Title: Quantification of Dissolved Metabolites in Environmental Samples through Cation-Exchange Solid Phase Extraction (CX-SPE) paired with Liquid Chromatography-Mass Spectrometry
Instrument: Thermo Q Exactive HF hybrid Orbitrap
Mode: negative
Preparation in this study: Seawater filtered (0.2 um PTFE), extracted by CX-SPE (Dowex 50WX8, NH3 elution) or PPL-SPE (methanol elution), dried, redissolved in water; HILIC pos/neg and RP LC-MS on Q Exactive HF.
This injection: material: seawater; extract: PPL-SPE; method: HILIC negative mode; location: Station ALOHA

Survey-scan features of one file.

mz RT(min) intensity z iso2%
166.014 4.81 4.5e4 - -
474.287 4.81 4.0e4 - -
254.104 4.81 4.0e4 - -
79.029 4.83 1.2e5 - -
313.932 4.83 9.2e4 - -
285.271 4.83 4.1e4 - -
235.954 4.86 1.7e5 - -
158.126 4.86 5.3e4 - -
125.071 4.89 3.9e4 - -
157.012 4.89 3.8e4 - -
229.063 4.90 6.3e4 - -
94.962 4.90 5.4e4 - -
139.032 4.90 5.3e4 - -
210.071 4.90 4.7e4 - -
61.998 4.92 8.0e4 - -
113.060 4.92 4.7e4 - -
227.425 4.92 4.7e4 - -
61.010 4.92 4.7e4 - -
283.094 4.92 3.8e4 - -
140.046 4.95 5.9e4 - -
390.176 4.97 9.7e4 1 -
164.065 4.97 8.9e4 - -
107.037 4.97 7.5e4 - -
181.097 4.98 9.4e4 - -
135.097 5.01 2.5e5 - -
215.093 5.01 1.2e5 - -
138.055 5.01 4.5e4 - -
164.071 5.03 2.5e5 - -
241.072 5.05 4.8e4 - -
149.076 5.06 5.6e4 - -
201.069 5.06 3.7e4 - -
136.103 5.08 5.0e4 - -
420.171 5.08 3.7e4 - -
297.110 5.09 4.1e4 - -
239.093 5.09 4.0e4 - -
61.017 5.11 2.6e5 - -
134.046 5.11 8.4e4 - -
170.082 5.11 4.5e4 - -
201.113 5.11 3.7e4 - -
220.084 5.12 3.9e4 - -
87.019 5.12 3.9e4 - -
122.035 5.14 2.5e5 - -
237.090 5.14 6.4e4 - -
137.071 5.14 3.8e4 - -
127.076 5.14 3.7e4 - -
123.067 5.16 1.4e5 - -
76.987 5.16 1.3e5 - -
142.040 5.16 6.7e4 - -
76.003 5.16 5.2e4 - -
66.017 5.16 5.0e4 - -
251.105 5.16 4.9e4 - -
337.331 5.17 8.9e4 - -
61.027 5.17 7.0e4 - -
257.240 5.17 4.6e4 - -
172.121 5.19 1.3e5 - -
200.174 5.19 5.8e4 - -
168.066 5.19 5.1e4 - -
94.963 5.19 5.1e4 - -
228.205 5.19 4.3e4 - -
209.082 5.19 3.8e4 - -
160.070 5.19 3.7e4 - -
95.984 5.19 3.7e4 - -
240.101 5.19 3.7e4 - -
90.009 5.20 2.4e5 - -
212.876 5.20 5.1e4 - -
223.074 5.20 4.8e4 - -
96.969 5.20 4.5e4 - -
211.912 5.20 4.0e4 - -
167.836 5.22 4.3e4 - -
211.062 5.22 3.9e4 - -
157.012 5.23 3.9e4 - -
99.044 5.25 3.8e4 - -
139.937 5.27 3.7e4 - -
168.030 5.28 4.4e4 - -
115.014 5.28 4.3e4 - -
170.101 5.28 4.0e4 - -
93.008 5.30 2.4e5 - -
89.013 5.30 1.9e5 - -
135.067 5.30 1.8e5 - -
69.008 5.30 1.3e5 - -
135.056 5.30 1.2e5 - -
191.094 5.30 9.8e4 - -
76.987 5.30 9.6e4 - -
66.017 5.30 5.4e4 - -
121.059 5.30 5.1e4 - -
61.005 5.30 4.8e4 - -
113.023 5.30 4.4e4 - -
471.944 5.30 4.3e4 - -
162.030 5.30 4.1e4 - -
281.115 5.30 4.0e4 - -
151.070 5.30 3.8e4 - -
266.117 5.30 3.7e4 - -
174.078 5.31 1.2e5 - -
137.046 5.31 6.6e4 - -
125.071 5.31 4.7e4 - -
126.066 5.31 3.9e4 - -
109.051 5.33 8.9e4 - -
212.134 5.33 5.5e4 - -
210.079 5.34 1.2e5 - -
156.056 5.34 1.2e5 - -
155.036 5.34 6.6e4 - -
61.027 5.34 5.6e4 - -
182.047 5.34 5.6e4 - -
170.046 5.34 5.2e4 - -
217.072 5.34 4.8e4 - -
147.056 5.34 4.8e4 - -
103.039 5.34 4.7e4 - -
129.060 5.34 4.2e4 - -
131.061 5.34 4.2e4 - -
158.055 5.34 3.9e4 - -
170.072 5.34 3.7e4 - -
211.278 5.36 4.9e4 - -
351.146 5.36 3.8e4 - -
61.018 5.38 1.5e5 - -
187.073 5.38 8.2e4 - -
178.062 5.38 7.8e4 - -
215.105 5.38 5.3e4 - -
211.912 5.38 4.5e4 - -
94.931 5.38 4.1e4 - -
239.068 5.38 3.9e4 - -
366.036 5.41 3.7e4 - -
135.030 5.42 9.3e4 - -
174.067 5.42 9.0e4 - -
211.074 5.42 8.6e4 - -
199.074 5.42 7.4e4 - -
227.105 5.42 7.0e4 - -
146.046 5.42 6.7e4 - -
149.083 5.42 5.8e4 - -
119.036 5.42 5.7e4 - -
241.084 5.42 5.6e4 - -
159.030 5.42 5.5e4 - -
172.051 5.42 5.4e4 - -
218.105 5.42 5.3e4 - -
242.105 5.42 5.2e4 - -
252.101 5.42 4.9e4 - -
137.071 5.42 4.6e4 - -
178.073 5.42 4.4e4 - -
251.105 5.42 4.2e4 - -
176.094 5.42 4.2e4 - -
124.059 5.42 4.1e4 - -
158.035 5.42 4.1e4 - -
103.028 5.42 4.1e4 - -
96.044 5.42 3.9e4 - -
177.078 5.44 2.5e5 - -
175.062 5.44 2.5e5 - -
172.062 5.44 2.3e5 - -
189.078 5.44 2.2e5 - -
173.083 5.44 2.1e5 - -
121.040 5.44 2.1e5 - -
198.078 5.44 2.1e5 - -
116.024 5.44 2.1e5 - -
146.072 5.44 2.1e5 - -
149.046 5.44 1.9e5 - -
134.072 5.44 1.8e5 - -
97.040 5.44 1.7e5 - -
200.094 5.44 1.6e5 - -
162.078 5.44 1.6e5 - -
161.083 5.44 1.6e5 - -
123.067 5.44 1.6e5 - -
190.073 5.44 1.5e5 - -
185.083 5.44 1.5e5 - -
160.051 5.44 1.4e5 - -
161.046 5.44 1.3e5 - -
225.089 5.44 1.2e5 - -
160.062 5.44 1.1e5 - -
201.078 5.44 1.0e5 - -
228.089 5.44 9.9e4 - -
188.094 5.44 9.6e4 - -
151.062 5.44 8.7e4 - -
243.100 5.44 8.5e4 - -
158.047 5.44 8.5e4 - -
203.094 5.44 8.4e4 - -
110.043 5.44 7.9e4 - -
179.057 5.44 7.5e4 - -
176.082 5.44 7.4e4 - -
230.105 5.44 6.9e4 - -
229.084 5.44 6.1e4 - -
201.089 5.44 5.7e4 - -
165.019 5.44 4.4e4 - -
179.093 5.44 4.0e4 - -
176.046 5.44 3.8e4 - -
119.048 5.44 3.7e4 - -
255.100 5.45 6.7e4 - -
61.036 5.45 6.1e4 - -
227.422 5.45 4.7e4 - -
172.070 5.45 4.4e4 - -
127.039 5.45 3.8e4 - -
156.944 5.45 3.7e4 - -
202.073 5.47 1.4e5 - -
104.024 5.47 1.1e5 - -
165.078 5.47 9.2e4 - -
188.057 5.47 9.0e4 - -
191.057 5.47 7.9e4 - -
193.073 5.47 7.1e4 - -
147.031 5.47 6.3e4 - -
253.084 5.47 4.8e4 - -
257.116 5.47 4.5e4 - -
244.084 5.47 4.5e4 - -
108.019 5.49 2.1e5 - -
248.055 5.49 1.2e5 - -
84.019 5.49 1.1e5 - -
94.040 5.49 9.0e4 - -
84.044 5.49 8.8e4 - -
205.073 5.49 7.0e4 - -
94.004 5.49 5.8e4 - -
180.078 5.49 5.3e4 - -
240.089 5.49 4.6e4 - -
386.183 5.50 4.4e4 - -
221.155 5.52 5.6e4 - -
198.954 5.52 4.6e4 - -
157.012 5.52 3.8e4 - -
255.088 5.55 4.7e4 - -
321.110 5.55 3.7e4 - -
76.003 5.60 4.4e4 - -
167.053 5.61 1.2e5 - -
61.018 5.61 8.0e4 - -
212.132 5.61 5.6e4 - -
226.073 5.61 5.6e4 - -
158.035 5.61 4.4e4 - -
471.944 5.61 4.3e4 - -
176.094 5.61 4.1e4 - -
196.065 5.64 1.1e5 - -
206.163 5.64 8.2e4 - -
146.055 5.66 6.2e4 - -
96.044 5.66 4.1e4 - -
297.154 5.67 9.1e4 - -
238.921 5.67 8.5e4 - -
312.173 5.67 4.8e4 - -
293.177 5.69 1.1e5 - -
61.001 5.71 2.5e5 - -
61.998 5.71 7.5e4 - -
212.017 5.71 5.6e4 - -
94.963 5.71 5.2e4 - -
254.104 5.72 4.1e4 - -
201.040 5.72 3.8e4 - -
127.076 5.74 3.7e4 - -
61.027 5.77 6.9e4 - -
226.010 5.78 4.0e4 - -
189.089 5.78 3.7e4 - -
132.867 5.80 1.0e5 - -
61.017 5.82 2.2e5 - -
204.914 5.82 4.6e4 - -
211.062 5.82 3.8e4 - -
61.010 5.82 3.8e4 - -
61.017 5.83 9.4e4 - -
185.154 5.83 4.3e4 - -
241.218 5.85 5.6e4 - -
227.421 5.85 4.5e4 - -
169.834 5.86 6.7e4 - -
242.176 5.89 1.5e5 - -
230.068 5.89 4.1e4 - -
134.072 5.93 1.3e5 - -
76.987 5.93 6.2e4 - -
215.069 5.93 4.0e4 - -
76.003 5.93 4.0e4 - -
251.105 5.93 4.0e4 - -
282.111 5.94 3.9e4 - -
61.001 5.96 1.6e5 - -
134.059 5.96 5.7e4 - -
214.082 5.97 1.3e5 - -
381.204 5.97 1.2e5 - -
228.205 5.97 4.8e4 - -
95.984 5.97 4.3e4 - -
138.055 5.97 3.7e4 - -
94.040 5.99 6.8e4 - -
172.070 5.99 6.5e4 - -
94.004 5.99 5.0e4 - -
146.046 5.99 4.5e4 - -
165.041 5.99 4.2e4 - -
223.074 5.99 4.0e4 - -
170.046 5.99 3.7e4 - -
66.009 6.00 2.7e5 - -
79.029 6.00 7.2e4 - -
154.062 6.00 3.9e4 - -
125.071 6.00 3.8e4 - -
90.009 6.04 2.1e5 - -
254.916 6.04 3.8e4 - -
178.073 6.05 4.0e4 - -
226.074 6.05 3.9e4 - -
220.084 6.05 3.8e4 - -
244.084 6.07 3.9e4 - -
93.045 6.08 6.4e4 - -
167.836 6.08 6.1e4 - -
94.997 6.08 5.0e4 - -
326.188 6.08 4.6e4 - -
180.078 6.08 4.2e4 - -
136.862 6.08 4.1e4 - -
212.131 6.11 5.2e4 - -
61.017 6.14 2.3e5 - -
140.985 6.14 6.5e4 - -
471.944 6.14 4.4e4 - -
108.995 6.14 4.2e4 - -
61.018 6.16 1.1e5 - -
245.067 6.24 4.1e4 - -
171.831 6.24 3.8e4 - -
339.201 6.26 1.0e5 - -
366.036 6.26 4.2e4 - -
166.014 6.26 4.0e4 - -
61.002 6.27 1.7e5 - -
215.105 6.27 3.8e4 - -
226.109 6.29 1.1e5 - -
167.053 6.29 1.1e5 - -
61.027 6.29 8.0e4 - -
252.101 6.29 4.1e4 - -
297.110 6.29 4.0e4 - -
169.025 6.29 3.8e4 - -
172.142 6.29 3.8e4 - -
113.060 6.30 3.7e4 - -
224.013 6.33 1.1e5 - -
170.082 6.33 4.7e4 - -
139.062 6.33 3.9e4 - -
156.944 6.33 3.8e4 - -
226.181 6.33 3.7e4 - -
96.044 6.33 3.7e4 - -
134.046 6.33 3.7e4 - -
108.056 6.35 2.7e5 - -
111.055 6.35 2.7e5 - -
175.062 6.35 2.7e5 - -
144.056 6.35 2.7e5 - -
135.067 6.35 2.6e5 - -
138.066 6.35 2.5e5 - -
177.078 6.35 2.5e5 - -
93.008 6.35 2.5e5 - -
146.072 6.35 2.4e5 - -
116.024 6.35 2.3e5 - -
172.062 6.35 2.3e5 - -
108.019 6.35 2.2e5 - -
198.078 6.35 2.2e5 - -
149.046 6.35 2.2e5 - -
67.029 6.35 2.1e5 - -
134.072 6.35 2.0e5 - -
162.078 6.35 1.9e5 - -
161.083 6.35 1.7e5 - -
104.024 6.35 1.7e5 - -
216.089 6.35 1.7e5 - -
190.073 6.35 1.7e5 - -
89.013 6.35 1.6e5 - -
123.067 6.35 1.6e5 - -
160.051 6.35 1.5e5 - -
161.046 6.35 1.4e5 - -
119.061 6.35 1.4e5 - -
146.035 6.35 1.4e5 - -
69.008 6.35 1.3e5 - -
148.062 6.35 1.3e5 - -
183.067 6.35 1.2e5 - -
204.089 6.35 1.2e5 - -
135.030 6.35 1.2e5 - -
200.094 6.35 1.2e5 - -
84.019 6.35 1.1e5 - -
94.040 6.35 1.0e5 - -
151.062 6.35 1.0e5 - -
109.051 6.35 1.0e5 - -
142.040 6.35 1.0e5 - -
164.046 6.35 1.0e5 - -
164.082 6.35 9.7e4 - -
176.057 6.35 9.2e4 - -
98.035 6.35 8.9e4 - -
158.072 6.35 8.6e4 - -
138.030 6.35 7.8e4 - -
147.030 6.35 7.0e4 - -
187.073 6.35 6.9e4 - -
117.045 6.35 6.7e4 - -
211.074 6.35 6.6e4 - -
146.046 6.35 6.1e4 - -
94.004 6.35 5.7e4 - -
182.046 6.35 5.6e4 - -
176.094 6.35 5.3e4 - -
158.035 6.35 5.3e4 - -
170.046 6.35 4.9e4 - -
240.089 6.35 4.7e4 - -
172.051 6.35 4.6e4 - -
164.057 6.35 4.5e4 - -
154.062 6.35 4.5e4 - -
68.024 6.35 4.3e4 - -
271.095 6.35 4.0e4 - -
257.116 6.35 4.0e4 - -
273.111 6.35 4.0e4 - -
226.085 6.35 4.0e4 - -
111.044 6.35 3.8e4 - -
175.098 6.35 3.7e4 - -
212.019 6.37 5.7e4 - -
94.963 6.37 5.5e4 - -
157.012 6.37 5.3e4 - -
115.050 6.37 4.5e4 - -
100.003 6.37 4.2e4 - -
211.912 6.37 3.7e4 - -
76.987 6.38 7.3e4 - -
61.027 6.38 5.9e4 - -
288.059 6.38 5.8e4 - -
61.009 6.38 4.8e4 - -
328.156 6.38 4.5e4 - -
205.051 6.38 4.3e4 - -
162.030 6.38 4.1e4 - -
169.025 6.40 4.5e4 - -
202.073 6.41 1.5e5 - -
164.065 6.41 4.4e4 - -
180.078 6.41 3.9e4 - -
190.935 6.46 9.2e4 - -
192.933 6.46 8.7e4 - -
207.050 6.51 4.3e4 - -
